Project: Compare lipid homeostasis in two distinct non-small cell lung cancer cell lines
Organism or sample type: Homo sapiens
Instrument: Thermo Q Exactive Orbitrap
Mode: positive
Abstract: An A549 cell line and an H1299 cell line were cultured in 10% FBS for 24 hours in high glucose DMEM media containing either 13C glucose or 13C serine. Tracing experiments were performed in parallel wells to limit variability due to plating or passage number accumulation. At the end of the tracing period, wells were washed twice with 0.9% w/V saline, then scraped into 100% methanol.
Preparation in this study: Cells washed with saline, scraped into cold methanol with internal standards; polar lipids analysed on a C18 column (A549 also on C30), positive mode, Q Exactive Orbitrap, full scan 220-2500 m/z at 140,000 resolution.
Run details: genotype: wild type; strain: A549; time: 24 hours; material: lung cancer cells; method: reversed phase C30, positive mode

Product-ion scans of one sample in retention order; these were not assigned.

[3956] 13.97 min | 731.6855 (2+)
strong (>30%): 105.0699 384.3253 385.3297 386.3413 387.3449 402.3541
medium (5-30%): 106.0732 117.0696 131.0851 401.3519 403.3673 404.3690 413.3687 668.6208

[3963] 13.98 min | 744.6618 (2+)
strong (>30%): 105.0696 384.3257 399.3357 401.3516 417.3454
medium (5-30%): 117.0696 122.0965 131.0856 355.2976 382.3093 386.3416 400.3211 663.5767 681.5894

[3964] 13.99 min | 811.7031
strong (>30%): 111.0915
weak (<5%): 658.6484

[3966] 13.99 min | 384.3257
strong (>30%): 53.0086 59.0127 59.0494 73.0283 103.0756 196.2269 212.2300 322.9706 338.3445

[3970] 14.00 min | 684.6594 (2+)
strong (>30%): 100.1119 101.1152 105.0696 382.3865 383.3891 384.3262 384.3938 385.3287 648.6385
medium (5-30%): 131.0852 366.3649 381.3837 401.3515 402.3549

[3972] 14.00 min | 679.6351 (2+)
strong (>30%): 100.1123 379.3677 381.3831 397.3779 643.6120
medium (5-30%): 71.2099 125.9607 132.7726 141.3900 202.7240 266.3839 271.6988 473.5023 661.6251

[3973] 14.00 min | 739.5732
strong (>30%): 59.0604 151.5461 185.4114 739.5754
medium (5-30%): 53.1233 90.0467 218.7197

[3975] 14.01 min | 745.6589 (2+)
strong (>30%): 105.0699 384.3261 401.3533
medium (5-30%): 117.0698 122.0964 131.0854 145.1013 272.5850 355.3000 385.3276 400.3391 402.3532 424.7503 665.5946

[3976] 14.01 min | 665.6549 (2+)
strong (>30%): 100.1119 105.0699 381.3841 383.3986 384.3265 647.6458
medium (5-30%): 59.0494 83.0852 117.0697 117.1385 131.0852 355.3005 364.3558 366.3749

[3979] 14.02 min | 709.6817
strong (>30%): 100.1120 364.3567 381.3811 409.4131 673.6556
medium (5-30%): 95.8620 154.9788 222.0929 354.7467 356.1073 392.3864 415.3846 528.5541 695.7085

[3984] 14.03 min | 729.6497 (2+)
strong (>30%): 105.0696 117.0697 131.0854 384.3258 401.3514 412.3575 429.3830
medium (5-30%): 91.9912 122.0968 145.1011 201.1636 355.2968 383.3286 693.6236

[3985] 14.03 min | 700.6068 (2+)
strong (>30%): 105.0698 384.3260 385.3281 418.3520
medium (5-30%): 103.2912 123.7850 131.0853 213.7279 382.3084

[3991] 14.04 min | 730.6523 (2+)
strong (>30%): 105.0698 384.3258 386.3412 401.3524
medium (5-30%): 117.0698 131.0856 355.2976 385.3293 402.3537 403.3691 412.3556 413.3594 430.3863 667.6097

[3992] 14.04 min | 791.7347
strong (>30%): 111.0915

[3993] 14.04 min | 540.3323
strong (>30%): 71.0402 232.0453 263.2819 462.8952

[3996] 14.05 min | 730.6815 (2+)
strong (>30%): 105.0698 384.3262 386.3411
medium (5-30%): 117.0696 122.0962 131.0856 355.2969 385.3295 401.3526 403.3666 412.3564 413.3599 430.3854 667.6092

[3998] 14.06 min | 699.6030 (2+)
strong (>30%): 105.0698 382.3100 384.3251 417.3464
medium (5-30%): 117.0700 131.0855 187.1484 355.2990 356.0570 399.3365 400.3193 401.3510 663.5913 692.8876

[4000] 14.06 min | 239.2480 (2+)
strong (>30%): 239.2478
medium (5-30%): 89.0597 157.1700
weak (<5%): 50.6227 89.0899 97.2886 107.9347 109.5730 150.9046 184.3628 202.9819

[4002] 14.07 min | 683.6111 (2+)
strong (>30%): 100.1119 381.3833 382.3867 383.3899 384.3256 647.6352
medium (5-30%): 101.1152 105.0697 117.0698 117.1385 364.3572 365.3605 366.3626 401.3524

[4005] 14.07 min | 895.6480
strong (>30%): 116.9677 195.0361
medium (5-30%): 144.0601 384.3272 522.2537 695.5444 809.0563
weak (<5%): 65.9850 79.0703 88.0355 101.0649 238.9501 872.3861

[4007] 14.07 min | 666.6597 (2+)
strong (>30%): 100.1119 105.0696 131.0853 271.7530 381.3811 382.3858 383.3984 384.3235 384.4031 385.3277 648.6475
medium (5-30%): 101.1152 265.0447 313.4868

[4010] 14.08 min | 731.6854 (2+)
strong (>30%): 105.0697 384.3257 385.3293 386.3404 387.3442 402.3555
medium (5-30%): 106.0731 117.0698 131.0854 377.0496 401.3522 403.3661 404.3709 668.6156

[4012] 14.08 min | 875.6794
strong (>30%): 116.9676 195.0364 381.3826 645.6262
medium (5-30%): 200.9588 337.7184 364.3550

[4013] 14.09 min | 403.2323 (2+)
strong (>30%): 129.0181 157.0130 185.0804
medium (5-30%): 78.6956 84.0283 91.9970 105.2174 121.1230 139.0025 146.2718 153.8251 240.6973 360.8504 387.2064

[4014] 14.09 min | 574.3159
strong (>30%): 55.2397 57.6487 60.3187 94.5524 96.4022 107.4688 168.2358 328.1018 420.6770 511.5291

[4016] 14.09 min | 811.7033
strong (>30%): 111.0915

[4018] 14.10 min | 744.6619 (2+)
strong (>30%): 105.0696 384.3252 401.3509 417.3452
medium (5-30%): 117.0695 122.0966 131.0855 355.2981 382.3107 386.3402 399.3347 400.3199 663.5825 681.5900

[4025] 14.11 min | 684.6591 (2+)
strong (>30%): 100.1118 382.3864 383.3900 384.3250 384.3936 385.3277 648.6392
medium (5-30%): 101.1151 105.0699 131.0855 365.3597 366.3640 381.3830 402.3543

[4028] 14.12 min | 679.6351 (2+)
strong (>30%): 100.1118 379.3665 381.3824 397.3776 643.6166 661.6204
medium (5-30%): 121.0460 126.9073 135.2119 162.6922 290.1777 318.0655 378.8606 699.0599

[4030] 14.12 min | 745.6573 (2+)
strong (>30%): 384.3253 401.3523
medium (5-30%): 105.0698 117.0696 131.0855 355.2980 367.3006 385.3281 665.5966
weak (<5%): 122.0965 145.1005 383.3157 568.8466 647.5818

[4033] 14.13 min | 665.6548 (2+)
strong (>30%): 100.1120 105.0698 381.3825 383.3992 384.3259 647.6450
medium (5-30%): 59.0493 117.0699 117.1385 131.0852 355.2967 364.3569 366.3719 367.2966

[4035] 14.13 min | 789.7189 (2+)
strong (>30%): 72.0807 89.1072
medium (5-30%): 80.0047 90.9892 111.0919 186.8004 373.8079 384.3225 401.3498 415.7531 549.3811 632.5258 659.2386 704.5314

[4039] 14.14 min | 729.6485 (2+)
strong (>30%): 105.0699 131.0855 384.3265 401.3525 412.3557 429.3831
medium (5-30%): 117.0695 145.1020 355.0864 383.3305 385.3281 467.7328 484.4737 485.0913

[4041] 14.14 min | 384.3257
strong (>30%): 59.0492 73.0283 91.9978 103.0752 111.1262 114.0343 214.7476 384.3254

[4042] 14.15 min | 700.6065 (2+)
strong (>30%): 100.7647 105.0697 111.7581 131.0856 357.8734 382.3092 383.3143 384.3244 385.3293 402.3562 697.2779
medium (5-30%): 85.1015 112.7732 261.9502

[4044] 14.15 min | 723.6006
strong (>30%): 723.5997
weak (<5%): 58.0194 71.9325 88.9934 131.9352 173.8610 234.7506 355.0193 503.3484

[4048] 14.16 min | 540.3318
strong (>30%): 91.9915 175.8458 281.0910 331.4043

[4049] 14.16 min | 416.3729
strong (>30%): 52.3288 62.4057 69.8370 70.6504 101.3409 158.9052 168.7834 171.6998 173.5054 213.7692 219.3289 243.5903 287.5714

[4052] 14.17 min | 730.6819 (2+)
strong (>30%): 105.0698 384.3256 386.3411
medium (5-30%): 117.0700 122.0963 131.0855 355.2986 367.2979 401.3513 403.3672 667.6102
weak (<5%): 59.0492 120.0808 145.1015

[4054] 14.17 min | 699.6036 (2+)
strong (>30%): 105.0698 131.0854 382.3094 384.3249
medium (5-30%): 117.0697 122.0961 145.1007 355.2998 392.1816 399.3345 400.3196 401.3538 417.3473 663.5793

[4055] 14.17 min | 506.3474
strong (>30%): 67.9739 71.9015 280.7216 339.9123 376.7637 419.3145 486.2789

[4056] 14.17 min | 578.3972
strong (>30%): 323.1028 379.1658 435.2281 491.2905
medium (5-30%): 56.0382 57.0701 103.9856 149.0958 209.0016 215.2375 355.2235 355.9025 505.2422 546.0533

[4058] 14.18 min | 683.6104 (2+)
strong (>30%): 100.1119 381.3831 382.3863 383.3894 384.3253 647.6343
medium (5-30%): 101.1152 105.0697 117.1385 131.0852 364.3568 365.3600 366.3631 401.3521

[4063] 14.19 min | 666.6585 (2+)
strong (>30%): 100.1118 381.3838 382.3861 383.3991 384.3243 384.4022 385.3285 648.6439
medium (5-30%): 96.0696 117.1381 343.8880 492.5038 580.2413 693.3102

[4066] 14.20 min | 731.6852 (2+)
strong (>30%): 105.0699 384.3249 385.3290 386.3414 387.3443
medium (5-30%): 106.0727 117.0698 131.0853 401.3532 402.3556 403.3657 404.3719 590.3524 668.6147

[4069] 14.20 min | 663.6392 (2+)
strong (>30%): 100.1119 381.3826 645.6252
medium (5-30%): 77.1371 85.7053 98.9534 117.1389 267.3438 364.3582 381.1299 482.7991 495.2666 582.5948 650.0280

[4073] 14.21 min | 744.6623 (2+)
strong (>30%): 105.0698 384.3251 401.3519 417.3468
medium (5-30%): 122.0963 131.0859 184.0735 355.2985 382.3094 386.3401 399.3363 400.3201 663.5815 681.6008

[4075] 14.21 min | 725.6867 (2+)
strong (>30%): 100.1120 381.3842 645.6309
medium (5-30%): 68.1250 110.8146 112.4221 115.0949 119.4576 141.0335 364.3584 370.4574 644.0704 678.5066 697.5263

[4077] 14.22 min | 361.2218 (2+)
strong (>30%): 129.0181 185.0803
medium (5-30%): 157.0130
weak (<5%): 51.9446 53.7047 57.0702 60.2211 77.4793 77.4883 215.4888 248.3888 301.6114 324.6262 346.9611

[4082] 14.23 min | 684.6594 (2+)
strong (>30%): 100.1119 101.1151 105.0698 382.3873 383.3902 384.3274 384.3909 385.3289 648.6384
medium (5-30%): 117.0696 131.0854 381.3838 401.3523 402.3565

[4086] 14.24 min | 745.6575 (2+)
strong (>30%): 384.3255 401.3523
medium (5-30%): 105.0695 117.0697 122.0962 131.0856 184.0724 355.2977 367.3016 382.3076 384.2753 385.3286 402.3514 665.5959

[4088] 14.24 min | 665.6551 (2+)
strong (>30%): 100.1120 105.0698 381.3830 383.3991 384.3262 647.6434
medium (5-30%): 59.0492 117.0698 117.1384 131.0854 145.1013 364.3575 366.3701 596.1353

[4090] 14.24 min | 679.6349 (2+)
strong (>30%): 100.1119 379.3671 381.3829 397.3769 643.6136 661.6169
medium (5-30%): 59.0493 86.4368 100.0152 117.1385 169.7042 178.2394 290.7521 357.4041

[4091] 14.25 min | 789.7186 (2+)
strong (>30%): 72.0808 89.1073 384.3243
medium (5-30%): 59.0492 90.9226 126.5139 131.0858 148.2914 197.6716 356.0331 386.9277 489.8950 517.6987 553.7327

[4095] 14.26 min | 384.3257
strong (>30%): 59.0493 73.0283 79.0132 93.0857 103.0751 131.8258 237.1644 378.8807 384.3281

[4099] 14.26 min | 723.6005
strong (>30%): 723.5997
weak (<5%): 91.9978 108.1149 114.1164 183.1062 277.7567

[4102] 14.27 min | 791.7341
strong (>30%): 111.0916
weak (<5%): 381.3861 529.4888 626.4781

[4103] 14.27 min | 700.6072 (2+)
strong (>30%): 105.0698 384.3265 385.3293
medium (5-30%): 58.4634 64.8899 90.5561 108.3433 122.0963 131.0856 172.3183 203.1831 273.0519 355.7876 418.3463

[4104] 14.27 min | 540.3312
strong (>30%): 64.0047 99.0704 368.0867 387.8383

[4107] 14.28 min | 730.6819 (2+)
strong (>30%): 105.0698 384.3254 386.3409
medium (5-30%): 117.0700 122.0965 131.0853 145.1011 355.3002 401.3518 403.3679 667.6087
weak (<5%): 59.0494 187.1470 413.3613
